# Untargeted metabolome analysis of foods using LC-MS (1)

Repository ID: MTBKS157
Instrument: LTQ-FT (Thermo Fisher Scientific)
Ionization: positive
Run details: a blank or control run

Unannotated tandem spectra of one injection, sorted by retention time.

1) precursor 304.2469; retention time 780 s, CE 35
148.954 : 3; 191.053 : 2; 227.279 : 5; 246.124 : 4; 253.033 : 10; 258.927 : 12; 259.876 : 1; 262.916 : 100; 263.926 : 17; 273.982 : 3; 281.828 : 4; 283.280 : 10; 286.305 : 17; 287.047 : 56; 289.227 : 2

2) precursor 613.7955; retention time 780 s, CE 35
535.824 : 100; 557.476 : 88; 567.050 : 95; 596.822 : 27

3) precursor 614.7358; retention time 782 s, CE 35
263.179 : 16; 499.140 : 11; 541.077 : 13; 557.369 : 20; 574.141 : 7; 576.916 : 27; 579.134 : 100; 587.432 : 11; 597.280 : 23

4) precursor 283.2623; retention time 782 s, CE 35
87.099 : 1; 109.077 : 3; 111.026 : 4; 124.933 : 5; 137.033 : 3; 147.095 : 1; 149.047 : 3; 151.117 : 2; 163.120 : 3; 168.966 : 1; 176.964 : 4; 180.990 : 1; 182.892 : 2; 189.044 : 2; 191.080 : 3; 194.977 : 2; 213.020 : 10; 224.862 : 2; 227.267 : 5; 238.976 : 3; 241.235 : 18; 241.895 : 25; 247.284 : 22; 252.298 : 5; 255.242 : 7; 262.734 : 1; 265.239 : 100; 266.978 : 1

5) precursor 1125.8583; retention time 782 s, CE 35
506.272 : 18; 538.347 : 39; 993.189 : 26; 1000.640 : 100; 1067.845 : 18; 1104.440 : 42

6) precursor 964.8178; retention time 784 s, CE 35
429.320 : 34; 625.168 : 93; 884.316 : 29; 917.139 : 22; 945.824 : 100

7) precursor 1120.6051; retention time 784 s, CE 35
384.796 : 43; 855.891 : 31; 858.336 : 50; 878.264 : 100; 990.394 : 65; 1034.774 : 34; 1069.707 : 83

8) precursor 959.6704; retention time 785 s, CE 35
537.371 : 23; 674.995 : 17; 879.427 : 6; 913.060 : 16; 936.687 : 9; 941.940 : 100

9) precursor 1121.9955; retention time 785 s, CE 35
573.933 : 2; 654.333 : 9; 666.008 : 9; 678.106 : 7; 765.895 : 17; 770.709 : 3; 778.139 : 15; 790.219 : 3; 799.395 : 1; 858.539 : 7; 877.710 : 23; 878.959 : 52; 890.112 : 32; 891.512 : 13; 978.411 : 1; 990.088 : 100; 991.052 : 12; 1090.054 : 4; 1117.843 : 8

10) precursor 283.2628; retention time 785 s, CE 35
95.083 : 5; 111.008 : 6; 122.921 : 2; 133.131 : 10; 135.063 : 12; 137.137 : 2; 139.132 : 3; 149.181 : 6; 150.953 : 1; 154.823 : 2; 163.131 : 6; 167.025 : 2; 169.052 : 1; 176.967 : 6; 185.071 : 2; 199.061 : 8; 204.969 : 2; 210.814 : 1; 213.216 : 10; 223.145 : 1; 226.063 : 6; 227.125 : 2; 235.250 : 2; 236.793 : 2; 239.135 : 9; 241.193 : 61; 241.942 : 17; 247.244 : 10; 252.827 : 1; 255.131 : 5; 262.746 : 5; 265.211 : 100; 267.296 : 3; 268.286 : 3; 270.972 : 4

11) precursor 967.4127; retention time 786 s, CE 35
517.355 : 35; 888.326 : 100; 949.187 : 27; 958.168 : 95

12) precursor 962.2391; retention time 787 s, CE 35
855.957 : 100; 943.469 : 46

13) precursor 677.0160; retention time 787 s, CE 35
206.095 : 23; 407.350 : 96; 579.478 : 36; 591.832 : 20; 640.432 : 100; 663.488 : 64

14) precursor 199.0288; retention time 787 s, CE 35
70.078 : 3; 72.060 : 3; 74.077 : 14; 81.051 : 24; 82.986 : 35; 84.900 : 7; 86.030 : 8; 93.026 : 11; 94.885 : 8; 96.997 : 40; 97.940 : 3; 100.060 : 10; 105.043 : 2; 106.957 : 29; 112.054 : 2; 114.009 : 17; 122.055 : 7; 123.132 : 8; 124.149 : 8; 125.063 : 20; 126.832 : 5; 129.015 : 24; 134.897 : 21; 137.005 : 4; 139.125 : 19; 140.832 : 5; 143.066 : 17; 154.078 : 4; 157.910 : 95; 171.085 : 9; 180.916 : 100; 182.211 : 8

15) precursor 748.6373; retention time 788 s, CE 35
526.519 : 100

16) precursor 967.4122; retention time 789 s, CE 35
555.810 : 47; 820.478 : 46; 948.644 : 12; 953.707 : 38; 958.678 : 100

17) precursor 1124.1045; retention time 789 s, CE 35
777.948 : 100; 991.090 : 21

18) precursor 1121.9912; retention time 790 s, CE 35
515.699 : 9; 567.320 : 7; 667.143 : 17; 678.038 : 6; 778.361 : 5; 779.075 : 42; 838.356 : 6; 865.365 : 14; 878.187 : 76; 879.134 : 45; 890.152 : 59; 970.368 : 15; 971.445 : 6; 990.207 : 100; 1103.883 : 7

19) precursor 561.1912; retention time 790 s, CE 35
490.023 : 7; 515.078 : 16; 519.772 : 25; 523.985 : 40; 536.758 : 13; 542.907 : 100; 546.407 : 21; 550.803 : 17

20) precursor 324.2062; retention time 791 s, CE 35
212.151 : 3; 268.153 : 100; 279.021 : 2

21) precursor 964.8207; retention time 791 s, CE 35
396.810 : 19; 608.358 : 10; 644.990 : 7; 926.456 : 23; 929.818 : 22; 955.404 : 100

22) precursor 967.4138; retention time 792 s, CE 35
483.964 : 13; 604.993 : 34; 959.662 : 100

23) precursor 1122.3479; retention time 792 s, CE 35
444.089 : 6; 546.314 : 2; 555.082 : 5; 678.305 : 8; 754.153 : 2; 767.057 : 7; 778.322 : 4; 779.172 : 2; 788.241 : 4; 844.135 : 2; 878.249 : 48; 879.283 : 3; 890.074 : 38; 890.721 : 7; 970.297 : 1; 990.103 : 100; 991.019 : 18; 1032.477 : 1; 1103.579 : 7; 1114.904 : 7

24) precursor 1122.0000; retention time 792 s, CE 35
404.355 : 4; 406.124 : 3; 547.304 : 1; 624.447 : 4; 658.082 : 1; 664.259 : 3; 666.245 : 5; 677.925 : 10; 766.102 : 5; 767.033 : 5; 778.127 : 11; 779.030 : 2; 869.905 : 8; 878.113 : 12; 879.114 : 5; 890.103 : 19; 969.948 : 5; 983.559 : 1; 990.080 : 100; 991.079 : 11; 996.047 : 3; 1070.084 : 4

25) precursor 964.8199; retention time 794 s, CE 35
423.978 : 28; 882.230 : 100; 885.607 : 46; 900.989 : 86

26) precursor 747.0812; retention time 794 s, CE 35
441.916 : 50; 705.579 : 30; 707.326 : 100; 722.625 : 36; 725.970 : 8

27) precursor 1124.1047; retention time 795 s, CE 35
765.833 : 8; 829.960 : 15; 993.330 : 35; 1047.070 : 100; 1062.466 : 17; 1103.671 : 10

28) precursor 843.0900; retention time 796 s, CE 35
316.900 : 27; 566.938 : 100

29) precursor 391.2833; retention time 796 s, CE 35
149.048 : 100; 150.041 : 81; 151.129 : 4; 167.086 : 31; 167.939 : 47; 210.121 : 8; 262.192 : 9; 275.849 : 7; 279.111 : 52; 280.011 : 55; 302.948 : 12; 346.130 : 11; 347.229 : 7; 350.735 : 17; 356.145 : 11; 371.723 : 18; 373.946 : 24

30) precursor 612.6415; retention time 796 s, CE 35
235.205 : 22; 356.182 : 100; 357.223 : 16; 373.121 : 17; 390.006 : 26; 510.931 : 21; 571.940 : 84; 575.874 : 49

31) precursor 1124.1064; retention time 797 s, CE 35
600.734 : 94; 920.354 : 83; 1077.702 : 100

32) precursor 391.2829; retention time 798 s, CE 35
121.035 : 10; 148.923 : 92; 149.949 : 14; 166.967 : 53; 167.867 : 48; 260.794 : 31; 278.912 : 42; 280.059 : 100; 304.283 : 9; 346.159 : 8; 350.871 : 9; 353.394 : 12; 355.812 : 19; 364.746 : 10; 368.830 : 16; 374.888 : 54

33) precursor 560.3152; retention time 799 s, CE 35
434.230 : 40; 485.558 : 54; 487.760 : 38; 488.932 : 100; 504.265 : 41; 514.352 : 17; 518.061 : 28; 519.004 : 72; 540.025 : 93; 542.129 : 9; 542.998 : 37; 553.791 : 23

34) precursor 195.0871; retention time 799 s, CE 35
88.919 : 1; 124.989 : 2; 132.858 : 6; 138.045 : 100; 138.902 : 1; 151.080 : 2; 153.829 : 5; 162.943 : 3; 166.080 : 1; 167.052 : 3; 176.918 : 6

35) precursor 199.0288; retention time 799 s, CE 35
68.902 : 38; 71.082 : 10; 80.902 : 2; 82.960 : 27; 85.972 : 5; 93.030 : 25; 96.959 : 31; 98.115 : 3; 106.972 : 60; 110.940 : 24; 120.952 : 55; 122.127 : 17; 123.878 : 3; 128.104 : 23; 138.164 : 2; 138.902 : 15; 142.167 : 13; 153.123 : 34; 156.182 : 9; 157.167 : 7; 157.944 : 100; 163.066 : 41; 186.985 : 22

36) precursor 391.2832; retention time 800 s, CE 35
148.859 : 49; 150.149 : 11; 166.940 : 40; 168.067 : 44; 278.955 : 25; 280.077 : 100; 309.703 : 22; 329.700 : 4; 343.831 : 17; 347.094 : 21; 351.017 : 28; 354.841 : 7; 358.028 : 16; 365.195 : 3; 368.876 : 14; 374.177 : 21; 375.058 : 33; 377.696 : 5; 383.048 : 12

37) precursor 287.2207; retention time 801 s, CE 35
111.152 : 6; 117.032 : 11; 124.896 : 1; 134.873 : 5; 150.872 : 3; 167.002 : 3; 175.208 : 7; 176.914 : 11; 181.106 : 1; 182.947 : 3; 185.157 : 2; 198.989 : 17; 215.146 : 5; 223.174 : 2; 224.997 : 7; 227.122 : 14; 228.014 : 8; 245.840 : 9; 251.154 : 13; 255.154 : 8; 269.098 : 100; 270.316 : 5

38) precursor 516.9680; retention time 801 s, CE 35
260.111 : 9; 347.301 : 81; 413.200 : 42; 424.341 : 32; 428.897 : 74; 470.083 : 58; 475.832 : 100; 484.995 : 54; 492.985 : 12; 499.403 : 78

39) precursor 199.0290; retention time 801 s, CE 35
68.922 : 13; 71.910 : 1; 73.990 : 1; 82.957 : 24; 84.101 : 2; 85.980 : 2; 90.990 : 4; 94.929 : 26; 96.887 : 35; 97.992 : 9; 100.092 : 20; 107.066 : 6; 108.003 : 1; 110.966 : 40; 114.018 : 13; 114.983 : 9; 121.062 : 24; 122.967 : 2; 125.113 : 12; 128.147 : 1; 129.134 : 5; 134.938 : 8; 136.132 : 3; 141.853 : 4; 145.026 : 7; 155.109 : 5; 156.828 : 9; 157.877 : 100; 161.042 : 7; 181.036 : 39; 181.960 : 6

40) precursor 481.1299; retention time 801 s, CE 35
241.212 : 81; 348.336 : 86; 368.844 : 12; 374.207 : 21; 381.225 : 8; 434.723 : 22; 460.481 : 100; 462.194 : 52; 463.199 : 77
